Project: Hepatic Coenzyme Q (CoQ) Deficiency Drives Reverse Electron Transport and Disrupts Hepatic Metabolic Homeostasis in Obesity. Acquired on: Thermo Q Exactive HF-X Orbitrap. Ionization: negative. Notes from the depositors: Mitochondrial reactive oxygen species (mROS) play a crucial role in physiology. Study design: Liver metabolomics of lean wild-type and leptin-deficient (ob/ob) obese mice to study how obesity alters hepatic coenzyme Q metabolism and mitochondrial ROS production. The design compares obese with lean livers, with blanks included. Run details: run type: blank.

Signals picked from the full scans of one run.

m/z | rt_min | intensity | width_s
298.901 | 1.02 | 7.7e3 | 14
216.830 | 1.04 | 7.5e3 | 18
253.773 | 1.04 | 7.0e3 | 20
375.988 | 1.04 | 6.7e3 | 25
180.942 | 1.07 | 3.6e4 | 25
514.944 | 1.07 | 1.1e4 | 27
180.840 | 1.07 | 5.4e3 | 7
204.913 | 1.09 | 6.8e3 | 30
225.062 | 1.11 | 3.9e4 | 6
150.009 | 1.11 | 1.8e4 | 7
264.161 | 1.11 | 1.7e4 | 25
431.033 | 1.11 | 1.2e4 | 7
462.907 | 1.11 | 6.1e3 | 14
200.174 | 1.11 | 4.9e3 | 15
447.064 | 1.14 | 3.7e4 | 9
205.160 | 1.14 | 2.0e4 | 19
357.014 | 1.14 | 1.4e4 | 9
521.083 | 1.14 | 1.2e4 | 6
74.991 | 1.14 | 1.2e4 | 6
371.066 | 1.16 | 4.7e4 | 7
181.917 | 1.16 | 3.9e4 | 7
311.169 | 1.16 | 1.4e4 | 9
214.135 | 1.16 | 1.1e4 | 22
325.184 | 1.16 | 1.1e4 | 9
298.047 | 1.18 | 2.9e4 | 9
211.134 | 1.18 | 2.3e4 | 7
315.058 | 1.18 | 2.1e4 | 4
200.120 | 1.18 | 2.0e4 | 28
123.020 | 1.18 | 1.8e4 | 13
375.025 | 1.18 | 1.3e4 | 9
358.993 | 1.18 | 1.3e4 | 7
338.941 | 1.18 | 1.2e4 | 11
187.840 | 1.18 | 9.9e3 | 24
433.012 | 1.18 | 8.1e3 | 8
170.072 | 1.18 | 5.3e3 | 13
115.077 | 1.21 | 5.2e4 | 28
269.249 | 1.21 | 4.5e4 | 5
281.249 | 1.21 | 4.0e4 | 6
345.016 | 1.21 | 1.5e4 | 8
262.955 | 1.21 | 1.0e4 | 50
145.077 | 1.21 | 6.8e3 | 15
300.026 | 1.23 | 2.7e4 | 10
328.984 | 1.23 | 2.3e4 | 74
301.023 | 1.23 | 1.7e4 | 7
253.217 | 1.23 | 1.4e4 | 7
336.964 | 1.23 | 1.3e4 | 14
301.006 | 1.23 | 1.2e4 | 10
150.002 | 1.23 | 1.0e4 | 17
197.093 | 1.23 | 8.7e3 | 24
189.838 | 1.23 | 8.2e3 | 17
181.917 | 1.26 | 5.4e4 | 8
297.244 | 1.26 | 3.3e4 | 4
96.985 | 1.26 | 9.1e3 | 16
159.066 | 1.26 | 8.0e3 | 50
213.186 | 1.28 | 3.7e4 | 4
138.020 | 1.30 | 5.5e4 | 20
225.008 | 1.30 | 5.4e4 | 19
229.181 | 1.30 | 5.4e4 | 11
290.971 | 1.30 | 5.0e4 | 15
293.176 | 1.30 | 5.0e4 | 11
185.155 | 1.30 | 4.2e4 | 7
492.962 | 1.30 | 3.7e4 | 14
118.927 | 1.30 | 3.1e4 | 27
80.917 | 1.30 | 1.9e4 | 8
248.961 | 1.30 | 1.7e4 | 18
135.045 | 1.30 | 1.3e4 | 10
182.922 | 1.32 | 4.5e4 | 17
219.999 | 1.32 | 3.1e4 | 17
178.986 | 1.32 | 2.6e4 | 19
96.970 | 1.32 | 2.4e4 | 17
192.912 | 1.32 | 2.3e4 | 62
151.040 | 1.32 | 2.1e4 | 31
173.118 | 1.32 | 2.0e4 | 19
432.941 | 1.32 | 1.7e4 | 50
317.977 | 1.32 | 1.5e4 | 9
178.842 | 1.32 | 1.1e4 | 28
98.967 | 1.32 | 9.7e3 | 8
78.967 | 1.32 | 8.5e3 | 22
496.988 | 1.34 | 5.7e4 | 16
359.015 | 1.34 | 5.4e4 | 9
378.985 | 1.34 | 4.8e4 | 7
114.934 | 1.34 | 4.7e4 | 16
129.056 | 1.34 | 4.4e4 | 33
480.956 | 1.34 | 4.4e4 | 19
438.946 | 1.34 | 3.6e4 | 22
210.932 | 1.34 | 2.8e4 | 16
490.971 | 1.34 | 2.5e4 | 7
161.884 | 1.34 | 2.4e4 | 30
231.019 | 1.34 | 2.1e4 | 16
139.915 | 1.34 | 2.1e4 | 24
236.992 | 1.34 | 2.1e4 | 23
314.946 | 1.34 | 1.9e4 | 13
264.946 | 1.34 | 1.8e4 | 13
216.215 | 1.34 | 1.6e4 | 14
196.903 | 1.34 | 1.3e4 | 22
78.919 | 1.34 | 1.1e4 | 8
614.985 | 1.37 | 5.6e4 | 11
216.946 | 1.37 | 5.3e4 | 17
208.935 | 1.37 | 4.3e4 | 31
224.993 | 1.37 | 3.8e4 | 17
314.980 | 1.37 | 3.5e4 | 15
568.948 | 1.37 | 3.3e4 | 8
574.966 | 1.37 | 3.2e4 | 15
422.915 | 1.37 | 2.7e4 | 95
184.919 | 1.37 | 2.6e4 | 30
216.886 | 1.37 | 2.5e4 | 16
163.882 | 1.37 | 2.5e4 | 15
90.028 | 1.37 | 2.4e4 | 17
180.813 | 1.37 | 2.0e4 | 43
396.983 | 1.37 | 2.0e4 | 15
392.965 | 1.37 | 1.9e4 | 12
156.005 | 1.37 | 1.6e4 | 8
231.979 | 1.37 | 1.5e4 | 8
176.843 | 1.37 | 1.4e4 | 22
178.843 | 1.37 | 1.2e4 | 23
169.087 | 1.37 | 1.0e4 | 14
87.045 | 1.39 | 5.3e4 | 7
134.895 | 1.39 | 4.8e4 | 11
134.838 | 1.39 | 3.8e4 | 20
382.013 | 1.39 | 3.7e4 | 22
217.119 | 1.39 | 2.9e4 | 19
132.924 | 1.39 | 2.8e4 | 19
192.959 | 1.39 | 2.5e4 | 45
141.078 | 1.39 | 2.2e4 | 30
279.233 | 1.39 | 2.1e4 | 21
166.908 | 1.39 | 2.0e4 | 13
86.000 | 1.39 | 2.0e4 | 11
375.988 | 1.39 | 2.0e4 | 11
134.922 | 1.39 | 2.0e4 | 15
393.963 | 1.39 | 1.9e4 | 12
301.010 | 1.39 | 1.8e4 | 13
226.801 | 1.39 | 1.8e4 | 12
158.989 | 1.39 | 1.6e4 | 17
316.979 | 1.39 | 1.5e4 | 50
171.028 | 1.39 | 1.5e4 | 22
137.905 | 1.39 | 1.5e4 | 15
91.030 | 1.39 | 7.8e3 | 19
141.048 | 1.41 | 5.6e4 | 24
180.942 | 1.41 | 3.6e4 | 9
621.002 | 1.41 | 3.1e4 | 17
562.960 | 1.41 | 2.9e4 | 17
100.934 | 1.41 | 2.6e4 | 16
572.974 | 1.41 | 2.6e4 | 13
167.020 | 1.41 | 2.2e4 | 15
136.991 | 1.41 | 1.9e4 | 30
99.926 | 1.43 | 5.3e4 | 17
181.917 | 1.43 | 5.0e4 | 9
132.896 | 1.43 | 4.2e4 | 16
92.977 | 1.43 | 3.9e4 | 16
283.029 | 1.43 | 3.5e4 | 12
216.828 | 1.43 | 3.5e4 | 15
143.071 | 1.43 | 3.1e4 | 25
112.986 | 1.43 | 2.3e4 | 34
132.812 | 1.43 | 2.0e4 | 13
116.921 | 1.43 | 2.0e4 | 17
132.784 | 1.43 | 2.0e4 | 27
160.914 | 1.43 | 1.9e4 | 22
460.988 | 1.43 | 1.6e4 | 9
127.001 | 1.46 | 4.6e4 | 35
217.060 | 1.46 | 4.2e4 | 21
139.916 | 1.46 | 4.1e4 | 19
241.968 | 1.46 | 3.9e4 | 17
638.946 | 1.46 | 3.9e4 | 15
75.009 | 1.46 | 3.2e4 | 20
302.999 | 1.46 | 3.0e4 | 19
644.963 | 1.46 | 2.5e4 | 12
202.860 | 1.46 | 1.7e4 | 24
129.889 | 1.46 | 1.5e4 | 23
200.862 | 1.46 | 1.4e4 | 13
166.984 | 1.46 | 1.2e4 | 80
138.913 | 1.46 | 1.1e4 | 22
120.020 | 1.46 | 9.5e3 | 28
251.838 | 1.48 | 3.7e4 | 56
140.925 | 1.48 | 3.2e4 | 29
100.905 | 1.48 | 2.8e4 | 15
146.998 | 1.48 | 2.7e4 | 17
117.056 | 1.48 | 2.6e4 | 23
180.814 | 1.48 | 2.3e4 | 17
192.879 | 1.48 | 2.3e4 | 27
204.968 | 1.48 | 2.2e4 | 27
578.991 | 1.48 | 2.1e4 | 8
503.005 | 1.48 | 1.8e4 | 15
141.913 | 1.48 | 1.5e4 | 16
187.840 | 1.48 | 1.5e4 | 41
253.217 | 1.48 | 1.4e4 | 56
115.040 | 1.50 | 5.8e4 | 32
98.907 | 1.50 | 5.3e4 | 23
256.809 | 1.50 | 4.9e4 | 16
254.811 | 1.50 | 4.2e4 | 17
132.840 | 1.50 | 4.0e4 | 19
157.087 | 1.50 | 3.2e4 | 36
545.015 | 1.50 | 2.7e4 | 12
217.178 | 1.50 | 2.3e4 | 19
258.806 | 1.50 | 2.2e4 | 19
212.800 | 1.50 | 2.2e4 | 10
132.952 | 1.50 | 2.0e4 | 20
526.966 | 1.50 | 1.7e4 | 12
82.041 | 1.50 | 1.4e4 | 36
486.974 | 1.52 | 5.1e4 | 19
121.004 | 1.52 | 4.9e4 | 58
